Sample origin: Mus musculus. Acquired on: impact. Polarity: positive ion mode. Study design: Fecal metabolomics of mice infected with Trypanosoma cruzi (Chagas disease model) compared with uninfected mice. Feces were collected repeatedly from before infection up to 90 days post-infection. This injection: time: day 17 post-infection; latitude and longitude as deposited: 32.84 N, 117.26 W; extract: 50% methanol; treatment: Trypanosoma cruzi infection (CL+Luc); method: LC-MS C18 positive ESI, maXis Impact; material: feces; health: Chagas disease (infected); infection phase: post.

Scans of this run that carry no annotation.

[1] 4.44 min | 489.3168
#m/z I
86.102 28.5
116.076 27.3
120.086 55.7
121.089 5.9
229.158 20.1
233.169 100.0
234.171 19.8
261.163 44.1
262.166 7.9

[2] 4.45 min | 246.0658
#m/z I
115.059 4.1
154.072 4.2
160.079 5.4
172.081 4.0
173.087 5.3
182.065 14.8
184.079 4.3
194.065 9.7
195.070 4.4
204.052 9.2
212.074 18.1
213.081 8.1
228.051 100.0
229.052 7.7
230.049 5.3

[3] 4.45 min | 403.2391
#m/z I
331.212 100.0
332.215 17.0

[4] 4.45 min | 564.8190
#m/z I
86.102 28.0
110.074 10.0
120.086 100.0
121.088 9.1
129.106 8.5
136.080 15.8
137.064 10.7
159.097 32.6
177.060 8.2
177.107 12.9
191.086 18.5
205.102 13.4
215.144 8.8
229.158 31.1
233.169 31.2
240.100 8.7
240.164 20.5
258.110 13.0
258.173 64.3
259.175 15.5
261.165 8.7
263.144 10.9
268.155 9.6
271.169 13.4
311.179 14.9
350.152 13.3
371.255 18.2
462.193 9.4

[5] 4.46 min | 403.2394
#m/z I
331.212 100.0
332.215 16.2

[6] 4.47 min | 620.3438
#m/z I
107.054 4.4
137.064 4.1
206.122 100.0
207.124 18.2
236.130 4.5
250.148 7.8
277.194 82.6
278.197 14.5
307.205 7.9
373.178 12.9
442.272 7.0
454.272 82.7
455.271 30.2
456.263 6.9
465.222 4.3
466.236 44.8
467.240 25.3
468.250 14.6
472.281 71.3
473.287 22.1
540.005 7.0
591.319 16.9
592.316 5.0
620.336 29.0

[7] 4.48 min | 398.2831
#m/z I
72.086 4.5
95.094 5.4
103.080 19.3
104.084 4.6
120.085 4.2
123.086 5.6
131.075 100.0
132.080 4.0
133.105 4.1
135.084 4.1
137.063 4.4
147.085 5.5
161.138 5.5
171.108 4.2
173.137 4.3
175.080 10.1
185.132 5.0
189.116 4.7
245.192 4.6
255.180 4.2
331.213 73.6
344.262 11.1
346.276 5.3
361.289 9.8
364.289 12.4
381.313 5.8
396.245 6.1

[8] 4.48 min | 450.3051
#m/z I
86.103 3.4
93.075 2.7
95.066 4.1
110.076 34.9
111.081 3.4
120.084 4.9
121.107 2.6
131.089 2.2
137.065 5.9
139.115 2.1
145.108 2.8
147.122 2.4
150.063 2.7
156.081 28.6
159.121 2.4
171.119 2.2
271.212 2.6
293.215 2.1
296.153 2.3
320.086 2.6
404.293 30.1
405.293 7.9
406.305 5.0
432.285 2.1
433.277 2.4
447.270 4.2
448.296 2.6
450.299 100.0

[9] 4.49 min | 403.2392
#m/z I
331.212 100.0
332.216 16.6

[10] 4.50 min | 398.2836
#m/z I
72.088 6.4
103.081 16.0
131.075 100.0
132.079 7.5
135.085 5.3
145.108 4.3
157.106 4.4
331.211 81.7
346.275 4.5
364.287 6.5
381.313 5.3

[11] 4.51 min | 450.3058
#m/z I
86.101 7.3
95.067 8.1
95.093 7.0
98.065 7.9
110.076 46.6
115.092 8.9
120.085 10.2
133.033 42.7
137.064 100.0
138.068 13.2
147.048 10.1
150.071 8.9
151.116 19.2
156.081 35.0
159.123 9.0
175.042 19.4
177.060 20.8
213.132 8.0
250.143 8.4
293.155 7.0
293.215 21.9
325.111 25.9
351.092 12.8
404.293 42.2
405.289 10.5
447.272 8.1
448.239 7.5
448.278 7.7

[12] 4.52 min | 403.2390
#m/z I
331.212 100.0
332.215 17.2

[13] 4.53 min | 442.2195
#m/z I
72.088 4.1
86.102 6.6
110.076 5.6
120.088 4.3
137.064 100.0
138.066 10.9
177.058 14.7
179.073 12.4
201.058 18.5
202.059 4.6
250.147 39.3
251.150 6.4
256.064 8.8
263.078 5.5
265.086 4.0
267.173 18.4
291.067 11.2
292.073 5.6
297.116 4.8
298.114 5.1
323.095 58.3
324.099 20.7
422.162 19.1
423.166 5.8
439.188 15.9
440.192 5.6

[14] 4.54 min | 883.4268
#m/z I
137.064 5.2
250.148 8.0
267.174 5.1
291.069 4.2
298.110 4.5
315.137 12.7
323.095 66.8
324.098 15.8
422.163 12.7
439.188 46.6
440.193 11.7
493.199 9.6
589.257 20.2
590.262 8.2
615.235 6.6
617.251 100.0
618.254 42.2
619.256 8.7

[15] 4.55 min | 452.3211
#m/z I
95.066 7.6
110.076 100.0
111.079 6.7
112.092 5.9
133.033 4.6
137.065 22.0
156.082 78.7
157.083 4.5
175.044 5.3
404.291 5.1
406.309 53.3
407.309 14.8
408.319 9.3
450.297 16.0

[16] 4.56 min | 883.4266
#m/z I
137.065 6.5
201.057 4.1
250.146 8.5
267.173 6.9
291.067 4.7
298.111 8.6
315.136 24.6
316.138 4.8
323.095 60.7
324.096 9.1
422.163 19.2
423.170 4.8
437.172 6.1
439.189 62.3
440.192 15.9
493.199 11.5
494.201 4.4
589.255 15.2
590.263 6.7
615.238 9.2
617.251 100.0
618.253 37.1
619.255 7.2
883.414 9.9

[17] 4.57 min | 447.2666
#m/z I
109.107 4.3
110.076 7.5
124.081 9.3
133.036 4.8
134.032 6.6
136.067 5.0
140.111 5.7
156.081 4.9
159.122 4.0
253.196 5.3
375.238 100.0
376.241 16.9

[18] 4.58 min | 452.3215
#m/z I
83.066 5.6
95.065 12.1
95.092 5.7
107.092 7.8
110.076 94.6
111.078 6.1
120.085 5.7
133.105 7.4
134.032 5.8
135.121 5.7
137.064 15.7
147.122 10.3
151.119 5.8
156.081 100.0
157.084 15.7
159.120 5.4
163.116 5.7
173.135 5.3
177.059 9.3
213.167 5.4
225.167 6.0
255.216 5.6
377.246 6.6
406.307 69.7
407.311 23.9
408.321 12.4
449.268 12.5
450.299 26.2

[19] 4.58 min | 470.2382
#m/z I
156.081 4.0
303.054 6.4
345.148 100.0
346.151 24.0
347.155 4.3
468.309 13.6

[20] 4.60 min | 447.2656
#m/z I
110.077 7.7
124.080 8.1
136.067 4.6
140.112 4.8
156.081 4.0
253.196 4.4
375.238 100.0
376.240 21.2
447.259 94.6

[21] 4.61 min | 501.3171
#m/z I
86.103 12.3
98.102 23.8
110.075 4.3
116.075 19.4
120.085 5.0
132.085 8.3
134.102 14.3
145.108 4.4
217.174 52.1
218.176 11.5
229.158 8.8
245.169 100.0
246.170 22.0
273.163 49.0
274.168 9.2
345.148 7.8
498.321 4.7
499.316 4.8

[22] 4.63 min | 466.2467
#m/z I
86.102 30.6
109.104 8.0
110.077 9.3
112.081 18.3
120.085 9.0
124.117 18.0
131.075 9.1
136.065 10.9
139.117 7.7
147.122 6.6
160.083 13.7
161.138 7.6
169.139 27.1
181.138 52.3
182.139 6.6
192.105 9.3
209.134 9.5
225.164 100.0
226.167 12.1
253.159 15.8
273.167 14.6
279.174 28.2
279.236 8.6
293.214 6.9
317.193 8.5
345.144 15.5
463.234 10.0
464.286 12.2

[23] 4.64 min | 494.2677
#m/z I
110.076 4.2
120.085 5.0
126.026 14.6
130.070 4.2
133.104 4.4
149.100 6.9
155.091 7.5
173.101 7.2
175.114 4.3
183.121 4.1
189.128 5.6
209.136 28.6
215.150 4.4
227.147 6.8
229.161 4.1
284.240 7.1
333.226 10.4
351.235 8.6
366.213 4.8
413.314 4.3
419.265 95.0
420.265 31.6
421.269 5.2
476.249 8.8
477.256 5.1
491.284 100.0
492.288 57.3

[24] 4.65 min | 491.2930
#m/z I
126.027 5.3
149.101 7.1
209.137 8.9
351.184 4.5
369.199 5.1
419.265 100.0
420.267 28.1
421.274 5.6
476.249 5.2

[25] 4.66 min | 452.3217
#m/z I
83.066 4.3
95.066 9.0
110.076 100.0
111.078 6.0
112.092 4.3
145.034 6.2
145.105 5.5
156.081 83.4
157.085 6.2
159.121 6.8
161.136 4.6
177.059 9.3
199.153 4.4
213.165 4.1
253.198 4.6
337.217 4.7
397.313 8.6
406.308 61.2
407.308 14.2
408.323 11.3
415.323 5.1

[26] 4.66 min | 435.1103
#m/z I
188.038 4.4
228.052 95.7
229.059 100.0
230.062 19.3
231.055 4.3
417.091 5.4

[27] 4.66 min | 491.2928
#m/z I
149.102 4.8
258.186 4.4
367.133 18.9
368.139 9.5
369.146 4.6
419.263 100.0
420.267 21.6

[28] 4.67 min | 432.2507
#m/z I
109.107 5.4
137.064 9.8
160.047 7.1
162.115 4.2
188.040 4.3
228.051 100.0
229.059 99.0
230.064 11.4
240.108 5.2
258.121 6.0
293.215 5.7
413.308 5.9
414.231 5.5
417.093 4.9

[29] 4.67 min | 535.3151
#m/z I
85.034 11.1
107.090 5.2
121.106 10.3
126.027 35.8
133.107 4.5
135.122 6.6
137.102 7.2
144.107 11.7
147.122 9.4
148.009 8.5
162.117 4.8
213.167 7.6
221.192 4.1
231.178 10.0
249.189 37.6
250.191 7.0
337.256 6.2
351.221 7.0
356.192 4.8
374.202 10.7
409.310 13.2
410.292 100.0
411.296 25.4
462.269 14.1
463.282 7.2
484.254 5.6
502.263 4.4
533.303 4.9

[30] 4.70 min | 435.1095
#m/z I
107.091 14.1
109.106 14.6
120.071 9.5
121.107 12.4
124.042 15.2
133.105 10.8
137.065 11.8
139.116 20.1
144.088 13.3
146.034 15.0
147.121 11.2
149.100 10.4
159.121 11.0
170.106 35.4
193.125 10.9
216.110 82.6
217.113 20.4
228.051 100.0
229.057 92.6
230.062 21.8
244.048 11.4
293.216 19.3
300.129 30.2
316.157 10.4
369.197 17.5
397.310 12.3
414.236 21.9
435.106 11.2

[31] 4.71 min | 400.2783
#m/z I
81.076 6.9
85.034 48.6
91.059 4.4
93.076 6.3
103.060 4.5
105.075 6.6
107.091 6.6
109.106 6.6
111.083 5.0
119.090 22.0
123.086 12.7
131.055 17.2
133.106 9.3
137.101 17.8
144.107 18.1
145.106 6.3
159.122 5.5
161.136 6.7
175.152 30.2
176.155 4.6
185.137 20.3
193.163 6.6
203.147 27.9
221.157 39.8
228.051 6.6
323.193 5.1
331.213 9.9
400.273 100.0

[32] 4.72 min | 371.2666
#m/z I
105.075 10.2
107.091 11.9
119.090 13.5
133.107 17.8
135.121 10.3
145.106 22.1
147.121 20.4
157.106 17.4
159.123 29.3
161.138 11.8
171.120 15.5
173.138 17.2
183.120 10.6
185.136 16.1
197.135 13.4
199.155 15.2
211.152 14.6
213.168 12.2
237.167 13.5
245.156 11.4
252.191 10.7
253.199 9.7
255.177 10.7
259.173 24.7
335.238 20.5
353.251 70.4
354.253 16.0
371.263 100.0

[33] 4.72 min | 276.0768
#m/z I
128.067 16.3
129.075 14.8
143.051 12.4
155.055 8.8
157.072 8.4
158.065 15.8
159.047 9.0
161.047 22.1
170.066 12.8
171.032 21.9
173.063 37.9
184.057 15.2
186.071 17.7
189.043 13.5
199.027 13.6
200.034 100.0
201.036 19.8
202.015 54.5
203.017 8.6
203.043 13.8
216.030 34.7
216.052 79.1
217.034 62.8
218.041 26.4
230.029 8.8
231.052 27.6
244.045 21.0
245.055 43.8

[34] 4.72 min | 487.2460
#m/z I
259.173 4.9
335.240 7.1
353.251 34.9
354.254 11.0
371.261 100.0
372.264 28.1
373.267 4.0

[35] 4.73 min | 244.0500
#m/z I
110.077 24.6
115.059 12.6
130.034 17.3
130.069 15.3
155.076 9.3
156.084 9.2
158.064 61.3
159.029 17.9
159.072 11.7
160.081 21.0
167.076 9.7
169.056 43.2
170.063 12.2
171.072 8.8
172.080 8.0
174.041 14.6
175.049 11.7
182.065 9.9
183.072 13.7
195.071 20.5
200.055 14.1
201.028 25.0
202.036 100.0
203.044 36.8
204.051 33.2
215.044 14.0
216.051 64.5
228.052 50.0

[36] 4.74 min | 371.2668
#m/z I
105.076 18.2
107.091 18.1
119.091 14.3
121.106 16.0
131.090 21.1
133.105 18.9
135.121 16.5
145.106 33.0
147.122 21.3
157.107 24.8
159.121 47.9
171.122 16.4
183.120 17.4
185.135 15.3
197.136 23.6
199.154 22.2
211.151 18.7
213.168 21.1
225.168 19.7
239.184 19.5
241.164 15.2
245.156 17.6
252.191 31.1
253.197 18.5
259.170 31.2
283.212 14.0
335.240 25.7
353.251 100.0

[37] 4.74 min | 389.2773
#m/z I
105.074 15.3
107.090 12.5
121.107 15.3
131.090 17.1
133.105 12.4
135.121 11.1
145.105 33.6
147.122 16.3
157.106 21.9
159.121 34.0
169.107 11.1
171.121 14.0
173.136 13.2
183.121 11.1
185.137 13.5
197.135 13.0
199.153 20.8
211.156 12.7
245.156 18.5
252.192 12.5
253.198 13.5
259.170 28.5
351.088 22.9
353.251 73.0
354.253 23.1
369.102 15.3
371.260 100.0
372.265 18.3

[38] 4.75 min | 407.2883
#m/z I
107.089 19.4
119.090 17.2
121.107 19.7
133.106 23.2
145.107 28.8
147.123 35.6
157.107 23.8
159.121 19.5
171.123 21.5
185.136 29.7
197.137 17.3
199.151 44.9
209.135 25.9
213.168 85.6
227.148 37.7
231.181 26.6
245.158 26.6
257.157 16.6
259.173 19.2
307.246 21.2
313.219 22.5
325.257 61.9
326.257 21.5
335.240 33.4
351.232 19.2
353.250 100.0
354.255 20.5
371.259 67.1

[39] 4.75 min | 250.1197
#m/z I
134.050 39.6
152.060 5.1
165.027 13.1
182.054 100.0
183.054 4.4
194.054 6.9

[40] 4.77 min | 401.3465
#m/z I
72.087 36.0
95.090 18.6
98.064 14.2
107.090 11.3
109.106 15.3
121.106 13.4
123.087 13.9
133.106 10.4
145.105 10.6
149.137 10.4
155.149 16.2
163.154 15.1
221.158 10.4
228.052 19.4
228.164 25.7
242.180 26.9
245.189 12.3
267.236 24.8
348.292 40.2
364.285 13.0
365.319 47.3
366.304 100.0
367.307 17.5
381.314 15.1
382.305 14.9
383.330 76.2
384.318 21.4
399.324 12.2

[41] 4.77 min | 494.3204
#m/z I
134.065 7.9
136.082 15.0
151.116 12.9
157.070 9.2
161.065 12.9
165.058 8.1
174.095 12.0
186.152 9.8
245.158 26.9
246.158 7.9
258.189 25.3
267.179 7.5
277.220 7.5
287.169 33.5
288.170 11.8
304.195 13.3
312.198 100.0
313.187 29.3
314.186 10.4
323.169 7.7
330.210 44.6
331.084 63.9
331.212 10.7
332.088 9.8
376.213 26.0
394.278 8.8
395.264 11.0
412.285 17.4

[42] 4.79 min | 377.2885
#m/z I
79.060 19.7
93.075 28.6
107.090 29.9
109.106 19.8
119.090 20.5
121.106 47.6
145.106 20.7
147.085 40.3
147.121 20.0
151.080 27.7
155.089 20.6
159.086 28.5
159.120 19.8
161.100 21.3
169.105 25.0
173.099 36.5
175.079 25.2
187.117 24.0
201.097 33.1
215.111 19.8
216.106 38.8
225.168 29.5
243.179 36.0
271.174 37.7
342.245 86.8
343.248 20.9
359.273 100.0
360.273 22.3

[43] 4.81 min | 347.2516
#m/z I
79.060 8.9
81.075 15.7
93.075 11.4
95.091 22.4
105.075 9.1
107.091 14.7
109.106 25.4
119.089 10.2
121.106 26.3
123.122 11.5
133.106 21.2
135.122 17.5
139.116 12.1
145.106 12.4
147.121 17.4
149.102 11.0
155.111 10.3
159.122 13.2
161.137 9.4
163.116 10.4
173.136 11.2
177.132 10.5
247.210 13.7
257.195 12.5
265.219 18.9
275.204 50.2
293.214 100.0
294.218 12.0

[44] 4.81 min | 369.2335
#m/z I
95.092 9.3
105.075 15.0
107.090 13.2
109.107 13.0
119.090 20.6
121.106 9.9
131.088 9.6
133.106 23.8
145.107 24.4
147.120 13.0
157.105 15.1
159.121 17.6
161.137 7.5
171.120 10.0
173.138 11.9
185.137 13.5
187.151 15.9
199.153 13.9
211.156 7.8
213.168 23.8
225.167 7.5
227.186 9.4
239.181 10.3
247.172 14.4
254.207 12.4
273.188 7.8
353.248 8.5
355.266 100.0

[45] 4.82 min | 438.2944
#m/z I
85.034 48.8
103.080 4.7
123.049 100.0
124.053 8.4
131.075 16.0
137.064 5.0
144.106 16.5
149.066 6.5
163.079 15.2
249.188 26.8
250.194 5.6
277.183 88.6
278.187 21.6
295.194 5.2
379.212 22.2

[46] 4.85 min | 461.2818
#m/z I
389.254 100.0
390.257 22.3

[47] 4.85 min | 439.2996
#m/z I
85.034 29.6
103.081 22.7
117.097 5.8
123.049 56.1
124.052 5.8
131.075 100.0
132.079 9.1
137.064 12.5
144.049 5.5
144.105 9.3
147.122 4.5
163.083 4.9
177.060 4.4
177.094 4.2
231.117 11.9
249.189 11.1
277.183 45.6
278.184 6.5
379.214 11.7

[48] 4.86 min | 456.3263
#m/z I
103.080 10.3
131.075 51.9
132.079 4.4
156.081 4.0
389.253 100.0
454.331 11.7

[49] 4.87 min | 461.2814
#m/z I
389.253 100.0
390.257 23.1

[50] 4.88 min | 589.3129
#m/z I
299.142 20.7
333.185 4.2
346.194 7.4
348.210 17.7
349.213 4.4
392.199 12.4
405.208 5.8
406.215 16.1
407.219 4.5
421.238 19.6
422.241 6.5
447.217 6.3
464.220 94.4
465.227 87.6
466.235 100.0
467.238 21.8

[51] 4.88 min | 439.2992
#m/z I
85.034 14.9
103.080 20.6
115.090 4.3
123.048 18.1
131.075 70.4
132.078 4.1
137.065 100.0
138.065 4.9
145.033 11.2
151.081 8.3
175.045 5.5
177.058 18.3
247.123 4.5
249.188 4.6
250.146 8.6
277.182 20.5
278.187 5.2
308.071 34.0
319.064 6.3
323.096 4.3
325.106 5.8
351.090 29.7
352.094 6.7
371.217 4.5
379.215 4.6
422.164 7.5
437.262 5.3
